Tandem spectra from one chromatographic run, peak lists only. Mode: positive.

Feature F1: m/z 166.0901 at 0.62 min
77.0405 19
79.0550 9
91.0549 21
93.0711 12
95.0499 16
103.0558 93
104.0583 17
105.0477 11
118.0660 5
119.0735 5
120.0822 100
121.0863 8

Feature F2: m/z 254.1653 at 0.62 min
84.0818 9
125.0667 19
154.0777 6
167.1209 23
168.0067 6
168.1202 9
169.1321 6
177.1242 4
194.1309 17
195.1132 100
196.1139 33
198.9575 6
208.9241 6
234.9482 9

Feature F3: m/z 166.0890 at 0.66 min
77.0410 15
79.0573 12
91.0530 9
92.0471 8
93.0712 8
95.0486 25
102.0492 5
103.0549 100
104.0602 7
105.0449 10
117.0544 5
119.0721 6
120.0822 87
121.0850 10

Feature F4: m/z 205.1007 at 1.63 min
91.0541 16
115.0572 39
117.0625 15
118.0666 90
130.0662 30
132.0847 17
142.0674 19
143.0745 91
144.0812 46
145.0857 17
146.0619 100
159.0922 18
170.0625 48
188.0730 28

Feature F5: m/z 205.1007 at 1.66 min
91.0550 17
115.0555 23
117.0614 11
118.0667 67
119.0695 10
130.0660 17
142.0666 15
143.0726 44
144.0807 42
146.0612 100
147.0628 9
159.0921 7
170.0609 18
188.0739 12

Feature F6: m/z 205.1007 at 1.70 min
91.0501 9
115.0563 18
117.0611 20
118.0662 64
130.0691 16
132.0810 17
142.0667 35
143.0739 79
144.0793 52
146.0610 100
147.0656 15
159.0939 24
170.0609 35
188.0697 9

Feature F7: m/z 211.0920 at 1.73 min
70.0685 8
110.0727 8
120.0455 8
130.0579 7
167.0586 6
168.0682 100
169.0717 8
170.0709 6
182.0854 7
183.0912 52
184.0931 6
185.1281 8
196.0638 85
197.0736 7

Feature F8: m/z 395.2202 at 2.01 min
84.0470 16
110.0725 100
155.0925 45
168.0983 13
181.0939 14
202.1085 16
217.1201 56
244.1623 14
249.0972 42
266.1266 73
267.1302 22
300.1485 17
314.1739 16
363.1739 41

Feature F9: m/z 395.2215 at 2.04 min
70.0674 19
110.0738 100
155.0928 60
168.0976 12
209.0909 10
217.1200 80
235.1213 10
249.1000 60
266.1248 86
300.1529 10
314.1707 17
328.1397 10
339.2023 12
363.1721 18

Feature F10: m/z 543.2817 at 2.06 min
74.0612 15
195.1112 15
198.1142 22
215.1422 100
217.0997 16
226.1164 15
245.1196 22
254.1310 15
259.0976 18
292.0213 16
300.1152 24
328.1853 23
374.1620 20
486.6751 15

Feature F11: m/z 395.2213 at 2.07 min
70.0672 16
110.0731 100
155.0939 36
156.0921 7
168.0986 12
176.0864 9
183.1346 9
217.1199 26
218.1272 8
249.1001 34
266.1281 58
267.1207 16
322.1809 8
328.1452 10

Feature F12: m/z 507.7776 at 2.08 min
110.0710 22
155.0915 24
208.1109 19
217.1202 100
235.1180 21
266.1261 33
314.1731 76
315.1768 23
328.1832 24
337.1959 21
345.1696 30
346.1564 38
363.1797 54
474.2097 55

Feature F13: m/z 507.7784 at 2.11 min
110.0716 19
155.0942 17
191.0817 19
208.1120 15
217.1190 100
218.1212 16
266.1257 45
314.1730 54
327.1543 14
345.1692 22
346.1555 20
363.1785 32
473.2289 26
474.2115 30

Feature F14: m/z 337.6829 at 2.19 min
72.0830 32
99.0933 14
122.0560 17
143.1191 47
144.1210 15
155.0804 16
169.1254 13
171.1093 19
202.0815 18
227.1015 27
228.1077 14
233.1366 41
244.1339 100
261.1324 18

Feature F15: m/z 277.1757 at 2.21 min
70.0662 53
84.0465 41
86.0978 40
98.0592 16
130.0528 22
142.1130 11
147.0762 19
169.1346 46
170.1374 12
183.1496 100
211.1445 65
227.1056 23
244.1322 15
264.2116 16

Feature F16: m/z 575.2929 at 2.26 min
120.0835 14
213.1235 24
216.1028 17
217.1342 75
218.1381 15
226.1211 35
234.1115 15
245.1293 27
246.1351 11
251.1518 12
331.1662 44
428.2126 100
429.2191 19
575.2974 13

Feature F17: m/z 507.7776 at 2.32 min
110.0728 19
155.0907 28
213.1222 41
217.1189 100
266.1317 19
314.1711 46
328.1877 30
345.1697 29
346.1516 20
363.1684 21
446.2159 18
456.2041 18
473.2236 26
474.2048 36

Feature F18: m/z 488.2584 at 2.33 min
70.0651 15
116.0773 9
120.0831 28
147.0789 25
183.1522 9
217.1376 67
227.1056 9
233.1308 14
244.1310 86
245.1281 32
246.1301 9
261.1227 14
341.1834 100
342.1875 16

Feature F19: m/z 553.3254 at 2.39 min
116.0637 9
183.1491 32
211.1474 14
212.1030 14
229.1570 100
230.1189 27
239.1408 7
244.1282 22
245.1177 17
309.1437 19
325.1872 18
343.2009 20
440.2447 18
459.2183 8

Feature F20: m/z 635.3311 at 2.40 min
86.0944 12
126.0551 11
217.1247 52
218.1250 14
244.1257 9
245.1322 12
259.0804 15
263.1459 9
277.0880 10
295.1168 10
314.1713 100
315.1799 13
360.2012 9
391.2331 10

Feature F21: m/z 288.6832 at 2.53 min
86.0985 19
93.0468 6
95.0619 8
98.0619 5
110.0731 100
111.0783 5
116.0698 12
178.1334 25
179.1327 10
206.1313 9
221.1501 6
223.1560 40
233.1455 9
251.1527 21

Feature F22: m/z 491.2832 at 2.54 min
70.0633 4
120.0820 12
154.0740 10
199.1140 4
211.1458 5
217.1346 11
227.1039 11
229.1557 13
233.1324 4
245.1315 100
246.1351 16
247.0526 4
263.1375 9
344.1862 11

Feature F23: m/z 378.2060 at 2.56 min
70.0677 37
86.0991 35
115.0875 31
167.0832 94
175.0724 57
184.1109 38
203.0662 35
212.1058 100
229.1585 83
264.1396 28
282.1054 28
308.1638 31
309.1476 42
310.1407 26

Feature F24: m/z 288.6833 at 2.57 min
70.0672 4
71.0699 8
86.0961 6
95.0582 9
110.0742 100
111.0716 6
116.0724 17
120.0807 4
155.0965 5
178.1342 61
206.1333 5
223.1577 34
224.1611 5
251.1523 14

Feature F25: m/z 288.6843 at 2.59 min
70.0666 8
86.0976 4
95.0619 13
110.0729 100
111.0773 7
116.0743 13
126.0909 3
155.0912 4
178.1352 66
183.1475 6
223.1577 81
224.1584 8
251.1533 11
252.1555 3

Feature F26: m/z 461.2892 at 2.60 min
70.0675 14
167.1163 5
169.1351 22
170.1356 5
197.1304 18
213.1222 9
229.1548 6
263.1427 100
264.1385 18
330.1608 5
360.1931 63
361.1937 12
364.2216 6
391.9081 5

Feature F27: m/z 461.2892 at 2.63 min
70.0674 10
126.0479 7
166.0881 12
169.1288 23
195.1141 7
197.1306 8
223.1567 13
263.1409 100
264.1423 22
360.1929 47
361.1948 17
362.1971 12
364.2235 13
365.2226 9

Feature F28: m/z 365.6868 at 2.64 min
70.0686 18
122.0686 8
147.1130 18
167.0837 78
168.0854 14
217.1342 27
220.0045 8
226.1506 17
234.0989 9
235.0981 8
244.1654 100
245.1602 19
264.1359 8
350.6563 13

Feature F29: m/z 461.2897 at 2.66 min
70.0662 18
72.0727 13
120.0735 10
167.1165 10
169.1366 55
170.1376 14
197.1287 27
251.1530 11
263.1397 100
264.1386 12
319.2037 11
360.1906 99
361.2033 26
403.1930 11

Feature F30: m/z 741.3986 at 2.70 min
155.0783 17
183.1525 25
217.1355 22
230.1150 100
240.1698 21
252.1336 29
302.1554 20
337.2241 54
365.2192 47
399.1969 19
484.2924 25
485.2992 20
512.2841 39
741.3943 61

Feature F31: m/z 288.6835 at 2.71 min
70.0678 12
82.0433 7
110.0725 100
111.0742 12
116.0700 14
166.0634 7
170.0794 6
178.1348 54
179.1352 12
206.1339 14
223.1552 41
224.1574 7
251.1549 29
260.1352 8

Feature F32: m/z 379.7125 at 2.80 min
70.0671 30
72.0835 24
102.0527 23
120.0825 24
171.1177 13
183.1134 25
199.1129 60
217.1351 100
218.1420 19
227.1018 35
229.1198 27
245.1317 30
268.1697 13
344.1801 15

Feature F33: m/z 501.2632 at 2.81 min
133.0581 13
136.0739 11
155.0847 22
183.1487 28
213.0881 19
230.1127 100
233.1302 11
245.1271 20
261.1279 21
301.1905 12
302.1535 11
337.2255 25
365.2245 13
387.2150 12

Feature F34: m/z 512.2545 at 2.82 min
136.0787 100
155.0783 13
183.1475 18
217.1361 79
230.1110 18
233.1304 17
245.1225 12
253.1406 14
281.1238 13
309.0367 13
359.2091 16
387.1863 17
394.1908 18
502.2618 25

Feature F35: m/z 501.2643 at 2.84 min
70.0634 20
136.0739 18
155.0820 46
183.1485 29
184.0752 19
213.0877 34
217.1329 38
229.0998 22
230.1140 100
231.1163 22
233.1300 37
252.1364 18
261.1259 21
337.2220 36

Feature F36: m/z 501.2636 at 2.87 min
70.0661 25
127.0882 26
136.0768 32
155.0844 37
183.1521 24
213.0900 22
217.1403 22
230.1150 100
233.1295 45
240.1768 26
252.1376 30
261.1225 56
337.2227 38
365.2234 18

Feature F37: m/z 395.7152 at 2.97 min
70.0643 29
120.0835 49
127.0854 19
136.0753 100
155.0846 27
217.1359 54
229.1565 22
230.1597 13
233.1298 37
245.1307 62
261.1263 55
302.1539 26
356.2167 16
390.1852 22

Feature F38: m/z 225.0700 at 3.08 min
130.0417 11
152.0515 6
153.0490 4
159.0665 5
170.0575 9
174.9892 4
179.0616 100
180.0632 15
181.0804 7
182.0794 3
197.0710 6
207.0560 27
208.0572 6
225.0667 15

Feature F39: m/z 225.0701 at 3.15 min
65.9948 8
138.0043 6
147.0586 6
152.0517 10
153.0423 7
159.0663 5
162.9078 6
179.0597 100
180.0633 22
183.0783 6
197.0721 8
207.0552 53
208.0598 16
210.1151 5

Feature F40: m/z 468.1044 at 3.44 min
207.0517 40
208.0600 8
225.0661 16
237.0337 9
244.0354 6
244.1664 29
245.1723 9
247.0489 100
253.0442 9
254.0439 5
255.0352 7
262.0471 14
273.0542 13
393.2083 8

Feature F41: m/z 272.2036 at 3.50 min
159.0699 20
160.0681 5
172.0762 22
173.0817 6
184.0763 25
185.0819 20
186.0834 6
198.0934 8
199.0935 5
212.1212 5
229.0776 5
255.2137 5
270.1901 39
272.2019 100

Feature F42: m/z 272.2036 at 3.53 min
158.0632 8
159.0712 56
160.0744 8
161.0745 8
168.0780 6
172.0773 12
173.0809 11
183.1129 7
184.0736 27
185.0822 22
198.0904 10
201.1492 5
270.1845 51
272.2029 100

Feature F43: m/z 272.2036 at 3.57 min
145.0479 6
145.1017 4
159.0682 46
168.0731 3
172.0747 32
173.0845 4
175.0692 5
184.0744 25
185.0863 5
186.0842 6
198.0913 5
202.0809 4
270.1880 30
272.2014 100

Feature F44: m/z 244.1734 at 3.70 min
130.0647 5
158.0595 3
159.0690 57
160.0703 9
172.0774 16
173.0827 3
184.0765 7
185.0808 4
242.1528 4
244.1715 100

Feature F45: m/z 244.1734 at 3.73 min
130.0670 4
158.0644 2
159.0696 70
160.0738 9
172.0758 21
173.0843 5
184.0756 11
185.0827 2
186.0927 4
242.1591 8
244.1713 100

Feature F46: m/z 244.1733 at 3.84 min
158.0602 2
159.0687 64
160.0723 10
172.0756 18
173.0805 6
174.0913 2
184.0737 11
185.0833 4
242.1552 6
244.1706 100

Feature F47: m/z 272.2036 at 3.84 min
158.0629 4
159.0680 20
160.0725 10
161.0742 2
168.0828 8
172.0757 16
173.0815 3
184.0761 29
185.0817 15
186.0886 7
187.0929 4
198.1030 3
270.1855 54
272.2007 100

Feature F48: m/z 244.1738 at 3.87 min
158.0637 4
159.0683 77
160.0708 9
168.0815 7
172.0762 20
173.0837 6
184.0766 39
185.0837 25
186.0899 7
242.1543 35
244.1703 100

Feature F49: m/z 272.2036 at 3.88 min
144.0482 2
145.0481 3
159.0693 42
160.0723 9
162.0546 2
168.0798 5
172.0775 15
173.0806 4
184.0760 24
185.0841 11
186.0913 9
199.1021 2
270.1852 36
272.2027 100

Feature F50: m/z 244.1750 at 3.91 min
158.0614 1
159.0697 44
160.0725 6
172.0772 18
173.0819 3
186.0925 2
244.1728 100

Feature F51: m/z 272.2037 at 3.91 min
120.0454 3
150.9880 3
158.0631 3
159.0683 52
160.0809 4
168.0799 4
172.0787 22
184.0753 26
185.0823 21
186.0890 9
199.1022 5
215.1246 3
270.1861 52
272.2015 100

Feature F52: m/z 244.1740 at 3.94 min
130.0641 3
158.0610 3
159.0688 71
160.0733 11
172.0764 22
173.0822 6
184.0756 3
186.0878 3
242.1499 3
244.1705 100

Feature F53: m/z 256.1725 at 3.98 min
116.0363 13
156.0824 13
159.0687 78
168.0785 12
172.0779 100
173.0853 18
175.0677 33
182.0970 12
184.0763 31
185.0836 35
198.0967 29
216.7551 21
252.9484 17
256.1695 30

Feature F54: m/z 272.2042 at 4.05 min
145.0514 2
158.0616 2
159.0690 34
160.0724 5
168.0827 1
170.0625 2
172.0758 18
173.0833 4
184.0760 21
185.0829 13
186.0911 5
198.0887 3
270.1879 37
272.2024 100

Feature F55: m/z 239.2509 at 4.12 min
98.0870 12
99.0932 11
111.0915 13
113.1092 9
125.1120 8
140.9476 7
184.0858 17
239.2511 100

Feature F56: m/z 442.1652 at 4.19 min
256.0157 24
257.0132 29
268.9884 22
284.0241 20
285.0378 17
302.0210 22
340.0921 34
381.1406 39
382.1307 18
396.1546 100
397.1691 17
424.1513 88
426.1353 20
442.1660 55

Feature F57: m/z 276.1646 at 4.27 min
147.0701 11
159.0700 58
160.0707 24
162.0544 23
173.0853 11
174.0762 14
175.0642 51
176.0642 27
186.0924 20
188.0744 14
207.0319 11
228.1431 11
273.2039 100
274.1892 94

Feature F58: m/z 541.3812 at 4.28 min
159.0668 4
185.1024 5
270.1870 100
271.1886 28
272.1984 87
273.2027 18
321.8517 6
338.0249 5
401.1993 6
421.2064 7
433.1876 5
433.9912 7
437.1840 5
456.2593 5

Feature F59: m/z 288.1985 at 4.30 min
158.0713 6
159.0674 47
160.0758 15
162.0549 7
172.0780 12
173.0767 8
175.0650 10
184.0746 15
185.0816 7
188.0722 14
198.0933 17
241.1371 10
286.1846 32
288.1954 100

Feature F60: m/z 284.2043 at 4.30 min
146.0582 22
156.0822 22
159.0692 100
172.0752 61
175.0597 30
183.0687 32
184.0778 38
188.0937 22
189.0690 35
196.0741 25
198.0929 78
199.0935 27
200.0750 27
284.2049 93

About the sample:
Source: Pseudomonas aeruginosa
Instrument: microTOF LC
Genotype: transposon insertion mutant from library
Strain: PA14
Extract: ethyl acetate/methanol
Data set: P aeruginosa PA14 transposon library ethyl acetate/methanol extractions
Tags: proteomics
